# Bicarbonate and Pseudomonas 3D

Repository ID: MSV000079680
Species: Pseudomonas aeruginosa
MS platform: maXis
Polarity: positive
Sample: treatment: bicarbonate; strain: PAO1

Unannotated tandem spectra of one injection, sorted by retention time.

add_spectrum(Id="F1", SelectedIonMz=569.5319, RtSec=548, data=[
    (569.533, 1.000),
    (309.129, 0.151),
    (405.256, 0.151),
    (196.136, 0.149),
    (132.070, 0.147),
    (126.996, 0.143),
    (283.268, 0.140),
    (198.092, 0.138),
    (126.057, 0.136),
    (333.247, 0.136),
    (260.166, 0.134),
    (359.218, 0.134),
    (99.034, 0.132),
    (110.099, 0.130),
    (348.846, 0.130),
    (212.099, 0.128),
    (287.196, 0.128),
    (315.243, 0.128),
    (324.304, 0.125),
    (263.157, 0.123),
    (286.335, 0.123),
    (299.348, 0.123),
    (101.068, 0.121),
    (141.052, 0.121),
    (353.308, 0.121),
    (522.232, 0.121),
    (551.516, 0.119),
    (175.004, 0.117)
])

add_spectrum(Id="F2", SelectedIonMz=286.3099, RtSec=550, data=[
    (186.053, 1.000),
    (175.060, 0.658),
    (188.071, 0.579),
    (146.057, 0.375),
    (187.061, 0.362),
    (124.083, 0.276),
    (284.290, 0.254),
    (176.064, 0.243),
    (162.050, 0.239),
    (172.077, 0.232),
    (202.086, 0.211),
    (200.070, 0.208),
    (134.111, 0.184),
    (171.061, 0.173),
    (174.054, 0.173),
    (190.085, 0.173),
    (154.078, 0.167),
    (240.230, 0.160),
    (161.148, 0.149),
    (135.070, 0.143),
    (201.086, 0.143),
    (209.085, 0.143),
    (213.886, 0.143),
    (92.052, 0.140),
    (216.101, 0.140),
    (184.069, 0.138),
    (215.106, 0.138),
    (133.100, 0.136)
])

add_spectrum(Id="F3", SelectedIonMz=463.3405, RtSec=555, data=[
    (135.063, 1.000),
    (161.138, 1.000),
    (461.361, 0.974),
    (419.272, 0.893),
    (110.072, 0.880),
    (214.180, 0.867),
    (193.157, 0.853),
    (310.213, 0.840),
    (361.258, 0.840),
    (160.087, 0.800),
    (368.351, 0.760),
    (165.108, 0.734),
    (184.894, 0.734),
    (429.657, 0.720),
    (252.066, 0.707),
    (306.137, 0.707),
    (299.272, 0.680),
    (460.347, 0.667),
    (191.014, 0.653),
    (261.114, 0.653),
    (211.145, 0.640),
    (417.329, 0.640),
    (401.363, 0.613),
    (448.310, 0.613),
    (177.094, 0.600),
    (348.278, 0.600),
    (429.320, 0.600),
    (135.117, 0.586)
])

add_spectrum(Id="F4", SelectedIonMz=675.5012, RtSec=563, data=[
    (675.498, 1.000),
    (335.248, 0.192),
    (319.237, 0.171),
    (673.490, 0.171),
    (305.247, 0.164),
    (384.169, 0.155),
    (467.561, 0.153),
    (363.326, 0.151),
    (321.242, 0.146),
    (323.095, 0.146),
    (403.320, 0.146),
    (349.288, 0.144),
    (265.112, 0.142),
    (401.296, 0.142),
    (439.224, 0.142),
    (251.160, 0.135),
    (295.143, 0.135),
    (123.115, 0.128),
    (151.144, 0.126),
    (381.283, 0.126),
    (602.719, 0.126),
    (610.542, 0.126),
    (136.114, 0.123),
    (139.075, 0.123),
    (525.293, 0.121),
    (380.298, 0.119),
    (632.384, 0.119),
    (365.156, 0.116)
])

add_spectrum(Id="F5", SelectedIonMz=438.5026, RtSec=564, data=[
    (438.501, 1.000),
    (297.199, 0.189),
    (204.065, 0.160),
    (214.249, 0.151),
    (255.078, 0.151),
    (165.099, 0.148),
    (177.162, 0.148),
    (101.066, 0.146),
    (123.075, 0.144),
    (189.006, 0.139),
    (341.328, 0.137),
    (393.237, 0.137),
    (209.087, 0.133),
    (275.184, 0.133),
    (111.075, 0.126),
    (160.122, 0.126),
    (216.259, 0.121),
    (148.083, 0.119),
    (246.135, 0.119),
    (137.048, 0.117),
    (223.130, 0.117),
    (245.226, 0.117),
    (398.342, 0.115),
    (156.168, 0.110),
    (329.255, 0.110),
    (179.144, 0.108),
    (342.257, 0.108),
    (120.044, 0.106)
])

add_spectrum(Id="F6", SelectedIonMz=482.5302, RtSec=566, data=[
    (482.531, 1.000),
    (254.283, 0.317),
    (255.285, 0.214),
    (258.277, 0.210),
    (465.515, 0.189),
    (480.521, 0.161),
    (480.556, 0.156),
    (256.257, 0.139),
    (170.124, 0.131),
    (97.066, 0.128),
    (135.116, 0.128),
    (126.121, 0.126),
    (226.248, 0.122),
    (123.121, 0.118),
    (380.383, 0.118),
    (221.189, 0.116),
    (140.064, 0.114),
    (463.350, 0.114),
    (297.343, 0.113),
    (343.240, 0.113),
    (173.123, 0.111),
    (257.273, 0.111),
    (371.140, 0.109),
    (111.075, 0.107),
    (429.332, 0.105),
    (439.315, 0.105),
    (107.081, 0.103),
    (219.204, 0.103)
])

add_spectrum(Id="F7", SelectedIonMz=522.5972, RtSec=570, data=[
    (522.596, 1.000),
    (271.316, 0.023),
    (270.315, 0.022),
    (264.270, 0.021),
    (520.579, 0.018),
    (109.098, 0.017),
    (107.087, 0.016),
    (441.354, 0.016),
    (268.306, 0.015),
    (337.281, 0.015),
    (508.419, 0.015),
    (480.170, 0.014),
    (321.310, 0.014),
    (326.328, 0.014),
    (189.126, 0.014),
    (282.287, 0.014),
    (121.067, 0.013),
    (184.070, 0.013),
    (133.088, 0.013),
    (85.103, 0.013),
    (92.056, 0.013),
    (288.199, 0.013),
    (198.212, 0.012),
    (267.294, 0.012),
    (242.286, 0.012),
    (463.294, 0.012),
    (141.120, 0.012),
    (381.321, 0.012)
])

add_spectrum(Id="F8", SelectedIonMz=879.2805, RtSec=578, data=[
    (471.107, 1.000),
    (473.102, 0.437),
    (472.107, 0.171),
    (474.109, 0.105),
    (283.995, 0.054),
    (617.515, 0.039),
    (578.513, 0.036),
    (263.096, 0.034),
    (299.052, 0.032),
    (268.034, 0.031),
    (270.021, 0.031),
    (351.214, 0.031),
    (265.987, 0.030),
    (437.771, 0.029),
    (195.124, 0.028),
    (420.237, 0.028),
    (473.179, 0.028),
    (764.837, 0.028),
    (864.587, 0.028),
    (402.240, 0.028),
    (475.101, 0.028),
    (459.335, 0.026),
    (471.503, 0.026),
    (475.247, 0.026),
    (477.404, 0.026),
    (657.252, 0.026),
    (177.109, 0.025),
    (184.074, 0.025)
])

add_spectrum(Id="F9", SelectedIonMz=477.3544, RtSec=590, data=[
    (475.368, 1.000),
    (477.357, 0.871),
    (124.082, 0.742),
    (256.267, 0.735),
    (137.009, 0.703),
    (145.066, 0.522),
    (296.292, 0.516),
    (475.333, 0.516),
    (155.109, 0.497),
    (350.102, 0.471),
    (189.096, 0.452),
    (221.047, 0.452),
    (261.255, 0.445),
    (255.284, 0.439),
    (98.983, 0.432),
    (153.008, 0.426),
    (159.116, 0.426),
    (82.059, 0.419),
    (475.512, 0.419),
    (122.058, 0.413),
    (133.038, 0.413),
    (166.976, 0.406),
    (95.081, 0.400),
    (123.119, 0.400),
    (187.149, 0.400),
    (155.025, 0.394),
    (227.093, 0.394),
    (246.232, 0.394)
])

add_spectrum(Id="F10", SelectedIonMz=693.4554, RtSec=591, data=[
    (693.451, 1.000),
    (691.509, 0.393),
    (260.165, 0.228),
    (184.072, 0.216),
    (690.484, 0.200),
    (551.510, 0.198),
    (550.482, 0.195),
    (419.345, 0.172),
    (81.068, 0.170),
    (125.001, 0.166),
    (130.095, 0.166),
    (435.279, 0.166),
    (240.079, 0.163),
    (293.155, 0.156),
    (431.220, 0.154),
    (549.489, 0.152),
    (311.117, 0.149),
    (394.401, 0.149),
    (227.127, 0.145),
    (324.226, 0.145),
    (109.096, 0.143),
    (351.289, 0.143),
    (361.137, 0.143),
    (505.349, 0.143),
    (417.292, 0.140),
    (689.503, 0.140),
    (250.112, 0.138),
    (357.249, 0.138)
])

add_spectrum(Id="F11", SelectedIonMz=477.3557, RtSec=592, data=[
    (475.333, 1.000),
    (477.349, 0.693),
    (431.342, 0.387),
    (93.066, 0.358),
    (221.189, 0.358),
    (159.063, 0.335),
    (140.142, 0.330),
    (95.080, 0.325),
    (91.054, 0.321),
    (101.073, 0.321),
    (173.043, 0.307),
    (213.163, 0.302),
    (475.378, 0.302),
    (121.100, 0.297),
    (381.159, 0.297),
    (79.055, 0.292),
    (310.206, 0.292),
    (337.274, 0.292),
    (117.059, 0.283),
    (253.110, 0.283),
    (122.010, 0.278),
    (266.226, 0.278),
    (433.301, 0.278),
    (256.263, 0.269),
    (429.309, 0.269),
    (233.151, 0.264),
    (319.269, 0.264),
    (221.112, 0.250)
])

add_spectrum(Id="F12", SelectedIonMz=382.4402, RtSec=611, data=[
    (382.439, 1.000),
    (95.082, 0.239),
    (115.055, 0.168),
    (214.261, 0.164),
    (94.075, 0.137),
    (247.250, 0.135),
    (286.849, 0.135),
    (306.221, 0.129),
    (133.091, 0.127),
    (322.334, 0.123),
    (363.320, 0.123),
    (79.053, 0.121),
    (111.077, 0.117),
    (184.183, 0.117),
    (200.115, 0.117),
    (304.002, 0.112),
    (125.101, 0.108),
    (154.076, 0.108),
    (98.067, 0.106),
    (165.121, 0.104),
    (227.063, 0.104),
    (264.268, 0.104),
    (152.042, 0.102),
    (269.150, 0.102),
    (170.083, 0.100),
    (205.197, 0.098),
    (210.123, 0.098),
    (176.169, 0.096)
])

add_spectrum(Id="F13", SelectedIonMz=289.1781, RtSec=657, data=[
    (175.061, 1.000),
    (188.070, 0.440),
    (147.069, 0.278),
    (189.075, 0.193),
    (287.186, 0.156),
    (187.058, 0.152),
    (124.082, 0.149),
    (176.067, 0.143),
    (146.062, 0.140),
    (86.094, 0.101),
    (128.060, 0.096),
    (130.067, 0.095),
    (203.092, 0.095),
    (125.068, 0.092),
    (187.143, 0.092),
    (189.126, 0.092),
    (183.173, 0.091),
    (119.072, 0.089),
    (230.124, 0.089),
    (108.058, 0.088),
    (186.052, 0.088),
    (226.136, 0.088),
    (246.089, 0.087),
    (162.053, 0.084),
    (159.069, 0.082),
    (175.004, 0.082),
    (201.080, 0.082),
    (287.238, 0.082)
])

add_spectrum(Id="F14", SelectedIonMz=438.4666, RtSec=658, data=[
    (438.467, 1.000),
    (105.072, 0.212),
    (214.214, 0.205),
    (107.083, 0.173),
    (355.264, 0.144),
    (241.223, 0.142),
    (95.082, 0.139),
    (132.097, 0.139),
    (88.072, 0.137),
    (187.187, 0.137),
    (377.334, 0.135),
    (227.150, 0.132),
    (143.080, 0.130),
    (242.246, 0.128),
    (332.299, 0.126),
    (97.060, 0.123),
    (161.092, 0.123),
    (223.126, 0.123),
    (284.289, 0.123),
    (436.366, 0.123),
    (237.916, 0.121),
    (252.102, 0.121),
    (319.300, 0.121),
    (186.147, 0.119),
    (385.389, 0.119),
    (111.075, 0.116),
    (240.230, 0.116),
    (383.277, 0.116)
])

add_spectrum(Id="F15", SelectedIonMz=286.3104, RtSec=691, data=[
    (175.063, 1.000),
    (186.054, 0.888),
    (146.057, 0.665),
    (188.069, 0.433),
    (187.058, 0.330),
    (158.057, 0.241),
    (147.066, 0.228),
    (174.104, 0.173),
    (200.069, 0.169),
    (130.061, 0.156),
    (176.065, 0.150),
    (159.073, 0.138),
    (117.056, 0.125),
    (133.053, 0.122),
    (202.085, 0.122),
    (91.054, 0.113),
    (124.086, 0.110),
    (200.154, 0.109),
    (240.232, 0.101),
    (106.963, 0.100),
    (204.113, 0.100),
    (87.077, 0.098),
    (147.097, 0.098),
    (211.130, 0.094),
    (167.137, 0.093),
    (154.068, 0.091),
    (118.064, 0.090),
    (165.932, 0.090)
])

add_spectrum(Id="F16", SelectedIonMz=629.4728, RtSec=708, data=[
    (629.476, 1.000),
    (359.194, 0.162),
    (335.270, 0.161),
    (138.100, 0.141),
    (188.099, 0.133),
    (627.579, 0.130),
    (179.144, 0.128),
    (627.685, 0.128),
    (87.039, 0.122),
    (504.608, 0.122),
    (124.084, 0.118),
    (323.219, 0.116),
    (175.004, 0.112),
    (192.106, 0.112),
    (155.102, 0.106),
    (313.284, 0.106),
    (512.570, 0.106),
    (464.519, 0.104),
    (515.296, 0.104),
    (553.466, 0.104),
    (95.057, 0.103),
    (190.899, 0.101),
    (382.321, 0.101),
    (151.124, 0.099),
    (302.140, 0.099),
    (257.025, 0.097),
    (347.199, 0.095),
    (545.558, 0.095)
])

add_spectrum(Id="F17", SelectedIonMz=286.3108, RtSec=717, data=[
    (175.064, 1.000),
    (186.055, 0.708),
    (147.068, 0.380),
    (188.070, 0.281),
    (202.086, 0.211),
    (159.065, 0.170),
    (130.068, 0.145),
    (146.062, 0.142),
    (124.085, 0.136),
    (189.073, 0.136),
    (184.080, 0.126),
    (81.073, 0.121),
    (126.032, 0.115),
    (284.300, 0.110),
    (104.045, 0.107),
    (240.231, 0.106),
    (83.060, 0.104),
    (176.075, 0.104),
    (129.117, 0.101),
    (226.082, 0.101),
    (158.071, 0.099),
    (77.035, 0.098),
    (162.051, 0.096),
    (148.070, 0.095),
    (215.891, 0.095),
    (131.058, 0.093),
    (93.068, 0.088),
    (118.064, 0.087)
])

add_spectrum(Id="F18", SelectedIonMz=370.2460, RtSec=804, data=[
    (124.084, 1.000),
    (189.112, 0.141),
    (324.326, 0.105),
    (214.034, 0.076),
    (262.889, 0.070),
    (307.680, 0.066),
    (84.954, 0.062),
    (235.134, 0.062),
    (148.082, 0.061),
    (148.116, 0.061),
    (228.978, 0.061),
    (126.964, 0.060),
    (145.096, 0.060),
    (268.258, 0.060),
    (292.853, 0.060),
    (278.839, 0.059),
    (225.849, 0.058),
    (245.229, 0.058),
    (160.989, 0.057),
    (269.271, 0.057),
    (165.113, 0.056),
    (226.871, 0.055),
    (125.090, 0.054),
    (204.949, 0.053),
    (307.261, 0.053),
    (255.891, 0.051),
    (316.865, 0.051),
    (83.056, 0.050)
])

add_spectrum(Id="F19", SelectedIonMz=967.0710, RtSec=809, data=[
    (922.004, 1.000),
    (923.013, 0.355),
    (814.204, 0.206),
    (791.607, 0.202),
    (270.933, 0.175),
    (847.740, 0.154),
    (781.500, 0.148),
    (917.342, 0.146),
    (792.881, 0.141),
    (843.901, 0.129),
    (856.129, 0.116),
    (872.492, 0.116),
    (919.751, 0.112),
    (593.157, 0.110),
    (635.231, 0.106),
    (848.110, 0.104),
    (812.469, 0.098),
    (840.670, 0.094),
    (240.911, 0.089),
    (856.751, 0.087),
    (723.136, 0.083),
    (846.022, 0.083),
    (389.913, 0.079),
    (254.003, 0.077),
    (796.418, 0.069),
    (376.925, 0.067),
    (964.741, 0.067),
    (487.172, 0.062)
])

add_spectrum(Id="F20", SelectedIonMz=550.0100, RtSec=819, data=[
    (115.959, 1.000),
    (526.999, 0.682),
    (508.985, 0.239),
    (487.156, 0.209),
    (134.968, 0.203),
    (539.515, 0.174),
    (297.318, 0.160),
    (510.988, 0.144),
    (113.961, 0.142),
    (533.277, 0.140),
    (125.996, 0.138),
    (405.459, 0.136),
    (434.234, 0.136),
    (446.006, 0.136),
    (484.303, 0.136),
    (151.976, 0.134),
    (543.882, 0.134),
    (133.969, 0.132),
    (424.993, 0.132),
    (348.192, 0.130),
    (395.269, 0.130),
    (222.963, 0.128),
    (441.768, 0.128),
    (466.767, 0.128),
    (436.129, 0.126),
    (456.299, 0.126),
    (365.744, 0.124),
    (471.972, 0.124)
])
